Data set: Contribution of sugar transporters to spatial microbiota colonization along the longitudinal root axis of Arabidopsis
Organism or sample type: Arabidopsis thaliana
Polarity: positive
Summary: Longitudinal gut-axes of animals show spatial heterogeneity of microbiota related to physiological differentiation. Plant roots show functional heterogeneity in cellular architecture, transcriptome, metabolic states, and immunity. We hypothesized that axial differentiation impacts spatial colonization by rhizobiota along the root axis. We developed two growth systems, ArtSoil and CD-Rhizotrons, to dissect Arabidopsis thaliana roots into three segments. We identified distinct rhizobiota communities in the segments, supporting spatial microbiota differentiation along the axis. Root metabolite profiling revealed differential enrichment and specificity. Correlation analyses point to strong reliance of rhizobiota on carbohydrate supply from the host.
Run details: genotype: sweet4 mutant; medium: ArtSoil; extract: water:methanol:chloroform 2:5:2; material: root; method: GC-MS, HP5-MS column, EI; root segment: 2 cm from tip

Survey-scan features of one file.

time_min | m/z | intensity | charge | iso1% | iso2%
10.14 | 255.0 | 1.6e3 | 1 | 21 | 17
10.14 | 103.0 | 1.2e4 | 1 | 15 | -
10.14 | 219.1 | 7.7e3 | - | - | -
10.15 | 129.1 | 3.1e3 | - | - | -
10.15 | 220.0 | 2.4e3 | - | - | -
10.15 | 221.0 | 1.6e3 | 1 | 23 | -
10.15 | 85.1 | 4.5e3 | - | - | -
10.15 | 99.1 | 2.0e3 | - | - | -
10.17 | 114.1 | 5.6e3 | - | - | -
10.20 | 373.1 | 8.8e3 | 1 | 29 | 16
10.20 | 61.0 | 1.8e3 | - | - | -
10.20 | 140.0 | 1.6e3 | - | - | -
10.21 | 129.1 | 2.6e3 | - | - | -
10.21 | 185.1 | 1.6e3 | - | - | -
10.22 | 245.0 | 5.8e3 | 1 | 25 | 16
10.22 | 234.0 | 3.3e3 | 1 | 20 | 12
10.22 | 146.1 | 3.0e3 | - | - | -
10.22 | 144.0 | 2.4e3 | - | - | -
10.22 | 118.0 | 2.3e3 | - | - | -
10.22 | 159.0 | 1.9e3 | - | - | -
10.22 | 117.0 | 1.2e4 | - | - | -
10.22 | 116.1 | 1.0e4 | - | - | -
10.22 | 100.0 | 2.8e3 | - | - | -
10.22 | 202.0 | 2.2e3 | - | - | -
10.22 | 220.0 | 1.9e3 | - | - | -
10.22 | 262.0 | 1.6e3 | 1 | 26 | -
10.24 | 102.0 | 5.5e3 | - | - | -
10.24 | 167.0 | 1.5e3 | - | - | -
10.24 | 125.0 | 2.7e3 | - | - | -
10.25 | 218.1 | 4.5e3 | - | - | -
10.25 | 162.0 | 2.0e3 | - | - | -
10.27 | 228.0 | 3.0e3 | 1 | 24 | -
10.29 | 189.0 | 2.3e3 | - | - | -
10.29 | 174.1 | 9.1e3 | - | - | -
10.29 | 248.1 | 8.6e3 | 1 | 27 | 15
10.29 | 290.1 | 3.3e3 | 1 | 27 | -
10.29 | 175.1 | 2.8e3 | - | - | -
10.29 | 86.0 | 1.9e3 | - | - | -
10.32 | 257.0 | 1.8e3 | - | - | -
10.33 | 129.1 | 2.8e3 | - | - | -
10.33 | 185.1 | 1.8e3 | - | - | -
10.37 | 350.1 | 1.6e3 | 1 | 23 | -
10.37 | 142.1 | 1.9e3 | - | - | -
10.38 | 159.0 | 3.4e3 | - | - | -
10.38 | 101.0 | 1.9e3 | - | - | -
10.38 | 143.0 | 1.6e3 | - | - | -
10.39 | 129.0 | 3.4e3 | - | - | -
10.39 | 116.0 | 1.5e3 | - | - | -
10.44 | 257.1 | 4.9e3 | - | - | -
10.45 | 142.0 | 3.5e3 | - | - | -
10.46 | 243.0 | 1.3e4 | 1 | 22 | 11
10.49 | 320.1 | 2.0e3 | - | - | -
10.50 | 117.0 | 7.3e3 | - | - | -
10.50 | 156.0 | 2.6e3 | - | - | -
10.50 | 155.0 | 1.5e3 | - | - | -
10.51 | 229.1 | 6.9e3 | 1 | 20 | 13
10.52 | 132.0 | 2.8e3 | - | - | -
10.52 | 83.0 | 1.6e3 | - | - | -
10.54 | 218.1 | 6.5e3 | 1 | 21 | 14
10.54 | 142.0 | 3.7e3 | - | - | -
10.55 | 84.0 | 1.9e3 | - | - | -
10.55 | 71.1 | 7.6e3 | - | - | -
10.55 | 113.1 | 2.2e3 | - | - | -
10.56 | 85.1 | 6.2e3 | - | - | -
10.56 | 99.1 | 2.5e3 | - | - | -
10.57 | 102.0 | 1.5e3 | - | - | -
10.57 | 70.0 | 2.8e3 | - | - | -
10.57 | 224.0 | 9.0e3 | 1 | 18 | -
10.57 | 283.1 | 5.9e3 | - | - | -
10.57 | 184.1 | 4.2e3 | - | - | -
10.57 | 352.1 | 2.6e3 | 1 | 27 | -
10.57 | 284.1 | 2.0e3 | - | - | -
10.57 | 195.0 | 1.7e3 | 1 | 21 | -
10.57 | 82.0 | 1.6e3 | - | - | -
10.57 | 337.1 | 4.0e3 | 1 | 29 | 10
10.57 | 83.1 | 2.2e3 | - | - | -
10.57 | 171.0 | 1.7e3 | - | - | -
10.58 | 157.0 | 4.6e3 | - | - | -
10.58 | 129.1 | 6.2e3 | - | - | -
10.58 | 111.0 | 1.9e3 | - | - | -
10.60 | 252.0 | 4.3e3 | - | - | -
10.60 | 209.0 | 2.9e3 | 1 | 17 | -
10.60 | 98.0 | 2.0e3 | - | - | -
10.60 | 128.0 | 2.7e3 | - | - | -
10.60 | 141.1 | 1.6e3 | - | - | -
10.63 | 187.0 | 2.4e3 | - | - | -
10.63 | 97.0 | 1.7e3 | - | - | -
10.64 | 350.1 | 6.7e3 | 1 | 39 | 19
10.70 | 141.0 | 1.8e3 | - | - | -
10.72 | 255.0 | 5.8e3 | 1 | 28 | 18
10.77 | 191.0 | 2.1e3 | - | - | -
10.77 | 173.0 | 3.1e3 | - | - | -
10.77 | 103.0 | 4.2e3 | - | - | -
10.77 | 172.0 | 2.5e3 | - | - | -
10.78 | 139.0 | 2.0e3 | - | - | -
10.78 | 229.1 | 1.7e3 | - | - | -
10.79 | 179.0 | 7.2e3 | 1 | 18 | 13
10.79 | 211.0 | 4.3e3 | 1 | 22 | 21
10.79 | 136.0 | 1.9e3 | - | - | -
10.82 | 142.0 | 4.8e3 | 1 | 19 | -
